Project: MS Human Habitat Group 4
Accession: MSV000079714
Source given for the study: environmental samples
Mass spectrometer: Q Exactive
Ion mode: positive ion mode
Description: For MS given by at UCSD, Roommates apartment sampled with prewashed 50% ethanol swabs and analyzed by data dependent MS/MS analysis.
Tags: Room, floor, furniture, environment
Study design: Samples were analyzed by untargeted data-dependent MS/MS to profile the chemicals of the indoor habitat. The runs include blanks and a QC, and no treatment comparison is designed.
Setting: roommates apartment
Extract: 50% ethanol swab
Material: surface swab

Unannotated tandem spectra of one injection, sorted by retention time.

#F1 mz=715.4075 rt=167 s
<msms>
  <pt mz="181.052" i="7"/>
  <pt mz="715.407" i="999"/>
</msms>

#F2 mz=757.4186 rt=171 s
<msms>
  <pt mz="89.061" i="12"/>
  <pt mz="757.418" i="999"/>
</msms>

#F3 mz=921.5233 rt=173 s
<msms>
  <pt mz="921.523" i="999"/>
</msms>

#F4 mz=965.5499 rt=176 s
<msms>
  <pt mz="965.549" i="999"/>
</msms>

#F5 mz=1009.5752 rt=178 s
<msms>
  <pt mz="1009.575" i="999"/>
</msms>

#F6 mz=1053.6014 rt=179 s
<msms>
  <pt mz="181.052" i="5"/>
  <pt mz="1053.601" i="999"/>
</msms>

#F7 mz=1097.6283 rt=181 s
<msms>
  <pt mz="1097.627" i="999"/>
</msms>

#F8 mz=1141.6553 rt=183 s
<msms>
  <pt mz="1141.654" i="999"/>
</msms>

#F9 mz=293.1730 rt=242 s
<msms>
  <pt mz="81.070" i="568"/>
  <pt mz="91.055" i="463"/>
  <pt mz="93.070" i="589"/>
  <pt mz="95.050" i="392"/>
  <pt mz="95.086" i="704"/>
  <pt mz="99.044" i="479"/>
  <pt mz="99.081" i="410"/>
  <pt mz="105.070" i="552"/>
  <pt mz="107.086" i="682"/>
  <pt mz="109.065" i="477"/>
  <pt mz="109.101" i="440"/>
  <pt mz="111.081" i="370"/>
  <pt mz="119.086" i="542"/>
  <pt mz="121.101" i="527"/>
  <pt mz="123.081" i="504"/>
  <pt mz="125.096" i="365"/>
  <pt mz="131.086" i="336"/>
  <pt mz="133.101" i="440"/>
  <pt mz="135.117" i="339"/>
  <pt mz="147.117" i="435"/>
  <pt mz="149.096" i="469"/>
  <pt mz="151.111" i="471"/>
  <pt mz="233.135" i="295"/>
  <pt mz="247.169" i="289"/>
  <pt mz="275.168" i="479"/>
  <pt mz="275.205" i="484"/>
  <pt mz="277.220" i="404"/>
  <pt mz="293.177" i="999"/>
</msms>

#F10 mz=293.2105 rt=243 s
<msms>
  <pt mz="81.070" i="902"/>
  <pt mz="91.055" i="629"/>
  <pt mz="93.070" i="854"/>
  <pt mz="95.050" i="881"/>
  <pt mz="95.086" i="861"/>
  <pt mz="99.044" i="596"/>
  <pt mz="99.081" i="780"/>
  <pt mz="105.070" i="652"/>
  <pt mz="107.086" i="999"/>
  <pt mz="109.065" i="563"/>
  <pt mz="109.101" i="644"/>
  <pt mz="111.081" i="713"/>
  <pt mz="119.086" i="819"/>
  <pt mz="121.101" i="616"/>
  <pt mz="123.081" i="576"/>
  <pt mz="125.096" i="511"/>
  <pt mz="131.086" i="589"/>
  <pt mz="133.101" i="902"/>
  <pt mz="135.117" i="524"/>
  <pt mz="137.096" i="514"/>
  <pt mz="145.101" i="508"/>
  <pt mz="147.117" i="668"/>
  <pt mz="149.096" i="878"/>
  <pt mz="151.112" i="751"/>
  <pt mz="163.112" i="598"/>
  <pt mz="209.117" i="532"/>
  <pt mz="275.204" i="870"/>
  <pt mz="277.220" i="882"/>
</msms>

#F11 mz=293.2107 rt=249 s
<msms>
  <pt mz="79.055" i="268"/>
  <pt mz="81.070" i="497"/>
  <pt mz="91.055" i="294"/>
  <pt mz="93.070" i="595"/>
  <pt mz="95.050" i="777"/>
  <pt mz="95.086" i="576"/>
  <pt mz="99.045" i="302"/>
  <pt mz="99.081" i="386"/>
  <pt mz="105.071" i="307"/>
  <pt mz="107.086" i="623"/>
  <pt mz="109.065" i="262"/>
  <pt mz="109.101" i="451"/>
  <pt mz="111.081" i="283"/>
  <pt mz="119.086" i="421"/>
  <pt mz="121.101" i="411"/>
  <pt mz="123.081" i="377"/>
  <pt mz="125.096" i="301"/>
  <pt mz="127.112" i="300"/>
  <pt mz="131.086" i="268"/>
  <pt mz="133.101" i="364"/>
  <pt mz="137.096" i="283"/>
  <pt mz="145.101" i="273"/>
  <pt mz="147.117" i="341"/>
  <pt mz="149.096" i="401"/>
  <pt mz="151.112" i="999"/>
  <pt mz="163.111" i="348"/>
  <pt mz="275.205" i="585"/>
  <pt mz="277.220" i="458"/>
</msms>

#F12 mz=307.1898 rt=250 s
<msms>
  <pt mz="81.070" i="453"/>
  <pt mz="91.055" i="292"/>
  <pt mz="93.070" i="399"/>
  <pt mz="95.086" i="525"/>
  <pt mz="99.044" i="681"/>
  <pt mz="105.070" i="358"/>
  <pt mz="107.086" i="430"/>
  <pt mz="109.065" i="335"/>
  <pt mz="109.101" i="326"/>
  <pt mz="119.086" i="365"/>
  <pt mz="121.101" i="463"/>
  <pt mz="123.081" i="362"/>
  <pt mz="133.101" i="281"/>
  <pt mz="135.080" i="329"/>
  <pt mz="145.101" i="323"/>
  <pt mz="149.098" i="277"/>
  <pt mz="163.111" i="296"/>
  <pt mz="165.091" i="266"/>
  <pt mz="191.106" i="473"/>
  <pt mz="193.122" i="519"/>
  <pt mz="195.099" i="363"/>
  <pt mz="261.185" i="474"/>
  <pt mz="262.221" i="275"/>
  <pt mz="273.189" i="317"/>
  <pt mz="289.179" i="400"/>
  <pt mz="290.216" i="271"/>
  <pt mz="291.194" i="734"/>
  <pt mz="307.193" i="999"/>
</msms>

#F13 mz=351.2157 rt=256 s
<msms>
  <pt mz="81.070" i="91"/>
  <pt mz="91.056" i="58"/>
  <pt mz="93.070" i="127"/>
  <pt mz="95.050" i="47"/>
  <pt mz="95.086" i="136"/>
  <pt mz="99.044" i="161"/>
  <pt mz="99.081" i="60"/>
  <pt mz="105.070" i="68"/>
  <pt mz="107.086" i="113"/>
  <pt mz="109.065" i="61"/>
  <pt mz="109.101" i="91"/>
  <pt mz="111.081" i="54"/>
  <pt mz="119.086" i="85"/>
  <pt mz="121.101" i="75"/>
  <pt mz="123.081" i="81"/>
  <pt mz="125.096" i="71"/>
  <pt mz="131.085" i="55"/>
  <pt mz="133.101" i="77"/>
  <pt mz="135.080" i="56"/>
  <pt mz="135.117" i="57"/>
  <pt mz="137.096" i="56"/>
  <pt mz="145.101" i="70"/>
  <pt mz="147.117" i="68"/>
  <pt mz="149.098" i="48"/>
  <pt mz="151.114" i="48"/>
  <pt mz="159.119" i="47"/>
  <pt mz="333.205" i="69"/>
  <pt mz="351.214" i="999"/>
</msms>

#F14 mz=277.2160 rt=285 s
<msms>
  <pt mz="79.055" i="365"/>
  <pt mz="81.070" i="932"/>
  <pt mz="85.065" i="225"/>
  <pt mz="91.055" i="708"/>
  <pt mz="93.070" i="697"/>
  <pt mz="95.086" i="999"/>
  <pt mz="99.081" i="285"/>
  <pt mz="105.070" i="613"/>
  <pt mz="107.086" i="738"/>
  <pt mz="109.066" i="229"/>
  <pt mz="109.101" i="661"/>
  <pt mz="117.070" i="379"/>
  <pt mz="119.086" i="412"/>
  <pt mz="121.101" i="731"/>
  <pt mz="123.118" i="370"/>
  <pt mz="133.101" i="526"/>
  <pt mz="135.117" i="603"/>
  <pt mz="145.101" i="306"/>
  <pt mz="147.117" i="456"/>
  <pt mz="149.023" i="637"/>
  <pt mz="149.096" i="232"/>
  <pt mz="149.133" i="354"/>
  <pt mz="151.114" i="314"/>
  <pt mz="159.117" i="236"/>
  <pt mz="161.132" i="308"/>
  <pt mz="163.112" i="274"/>
  <pt mz="233.132" i="544"/>
  <pt mz="259.206" i="307"/>
</msms>

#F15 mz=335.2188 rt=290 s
<msms>
  <pt mz="81.070" i="53"/>
  <pt mz="93.070" i="50"/>
  <pt mz="95.086" i="64"/>
  <pt mz="105.070" i="38"/>
  <pt mz="107.086" i="59"/>
  <pt mz="109.103" i="52"/>
  <pt mz="111.082" i="25"/>
  <pt mz="119.086" i="43"/>
  <pt mz="121.103" i="68"/>
  <pt mz="123.081" i="31"/>
  <pt mz="123.118" i="27"/>
  <pt mz="125.098" i="34"/>
  <pt mz="127.037" i="70"/>
  <pt mz="129.054" i="26"/>
  <pt mz="131.087" i="27"/>
  <pt mz="133.101" i="48"/>
  <pt mz="135.117" i="32"/>
  <pt mz="145.101" i="28"/>
  <pt mz="147.117" i="38"/>
  <pt mz="151.112" i="35"/>
  <pt mz="159.119" i="26"/>
  <pt mz="173.132" i="27"/>
  <pt mz="185.156" i="33"/>
  <pt mz="271.210" i="26"/>
  <pt mz="273.225" i="28"/>
  <pt mz="317.210" i="34"/>
  <pt mz="319.232" i="27"/>
  <pt mz="335.219" i="999"/>
</msms>

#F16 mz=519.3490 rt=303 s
<msms>
  <pt mz="86.097" i="17"/>
  <pt mz="104.107" i="7"/>
  <pt mz="125.000" i="9"/>
  <pt mz="184.073" i="164"/>
  <pt mz="519.350" i="999"/>
</msms>

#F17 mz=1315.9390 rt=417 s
<msms>
  <pt mz="101.097" i="25"/>
  <pt mz="115.113" i="74"/>
  <pt mz="117.092" i="34"/>
  <pt mz="173.156" i="103"/>
  <pt mz="174.159" i="81"/>
  <pt mz="175.163" i="20"/>
  <pt mz="300.039" i="22"/>
  <pt mz="309.282" i="50"/>
  <pt mz="338.797" i="20"/>
  <pt mz="343.027" i="27"/>
  <pt mz="641.208" i="24"/>
  <pt mz="1123.244" i="27"/>
  <pt mz="1315.941" i="999"/>
</msms>

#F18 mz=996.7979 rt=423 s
<msms>
  <pt mz="83.087" i="51"/>
  <pt mz="89.060" i="230"/>
  <pt mz="97.102" i="41"/>
  <pt mz="133.086" i="173"/>
  <pt mz="177.115" i="57"/>
  <pt mz="309.278" i="999"/>
  <pt mz="310.282" i="208"/>
</msms>

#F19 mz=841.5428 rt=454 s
<msms>
  <pt mz="81.071" i="152"/>
  <pt mz="83.087" i="121"/>
  <pt mz="87.045" i="115"/>
  <pt mz="89.060" i="514"/>
  <pt mz="133.087" i="223"/>
  <pt mz="287.148" i="148"/>
  <pt mz="309.283" i="342"/>
  <pt mz="323.086" i="598"/>
  <pt mz="357.268" i="310"/>
  <pt mz="367.112" i="784"/>
  <pt mz="383.282" i="134"/>
  <pt mz="401.286" i="542"/>
  <pt mz="402.297" i="117"/>
  <pt mz="411.147" i="415"/>
  <pt mz="427.310" i="299"/>
  <pt mz="445.313" i="999"/>
  <pt mz="446.326" i="328"/>
  <pt mz="471.337" i="138"/>
  <pt mz="489.339" i="737"/>
  <pt mz="490.352" i="327"/>
  <pt mz="507.279" i="113"/>
  <pt mz="533.368" i="467"/>
  <pt mz="534.374" i="149"/>
  <pt mz="551.300" i="129"/>
  <pt mz="577.404" i="346"/>
  <pt mz="585.493" i="143"/>
  <pt mz="587.514" i="114"/>
  <pt mz="621.430" i="280"/>
</msms>

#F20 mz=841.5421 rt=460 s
<msms>
  <pt mz="81.071" i="87"/>
  <pt mz="87.045" i="97"/>
  <pt mz="89.061" i="320"/>
  <pt mz="95.086" i="159"/>
  <pt mz="109.102" i="107"/>
  <pt mz="117.092" i="150"/>
  <pt mz="133.087" i="91"/>
  <pt mz="287.150" i="101"/>
  <pt mz="309.284" i="290"/>
  <pt mz="311.297" i="98"/>
  <pt mz="323.086" i="518"/>
  <pt mz="357.267" i="312"/>
  <pt mz="367.112" i="602"/>
  <pt mz="383.283" i="226"/>
  <pt mz="401.287" i="609"/>
  <pt mz="411.147" i="250"/>
  <pt mz="427.309" i="235"/>
  <pt mz="445.312" i="999"/>
  <pt mz="446.324" i="210"/>
  <pt mz="455.173" i="114"/>
  <pt mz="471.332" i="98"/>
  <pt mz="489.339" i="839"/>
  <pt mz="490.352" i="263"/>
  <pt mz="533.364" i="631"/>
  <pt mz="534.377" i="222"/>
  <pt mz="551.297" i="103"/>
  <pt mz="577.389" i="358"/>
  <pt mz="621.433" i="280"/>
</msms>

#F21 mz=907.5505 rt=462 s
<msms>
  <pt mz="85.102" i="17"/>
  <pt mz="87.045" i="14"/>
  <pt mz="89.061" i="108"/>
  <pt mz="90.978" i="11"/>
  <pt mz="91.059" i="14"/>
  <pt mz="101.062" i="15"/>
  <pt mz="117.092" i="26"/>
  <pt mz="133.087" i="59"/>
  <pt mz="135.119" i="12"/>
  <pt mz="177.113" i="13"/>
  <pt mz="225.046" i="12"/>
  <pt mz="226.954" i="19"/>
  <pt mz="299.064" i="16"/>
  <pt mz="309.279" i="113"/>
  <pt mz="310.285" i="25"/>
  <pt mz="311.297" i="49"/>
  <pt mz="359.032" i="13"/>
  <pt mz="393.388" i="16"/>
  <pt mz="409.031" i="14"/>
  <pt mz="447.351" i="13"/>
  <pt mz="577.395" i="13"/>
  <pt mz="626.775" i="12"/>
  <pt mz="628.059" i="14"/>
  <pt mz="693.636" i="15"/>
  <pt mz="714.952" i="17"/>
  <pt mz="758.487" i="51"/>
  <pt mz="758.985" i="51"/>
  <pt mz="907.550" i="999"/>
</msms>

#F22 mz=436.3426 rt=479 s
<msms>
  <pt mz="89.061" i="44"/>
  <pt mz="93.936" i="45"/>
  <pt mz="149.023" i="999"/>
  <pt mz="167.035" i="176"/>
  <pt mz="172.086" i="47"/>
  <pt mz="232.128" i="51"/>
  <pt mz="248.903" i="79"/>
  <pt mz="256.779" i="45"/>
  <pt mz="266.914" i="75"/>
  <pt mz="408.149" i="48"/>
  <pt mz="414.784" i="110"/>
</msms>
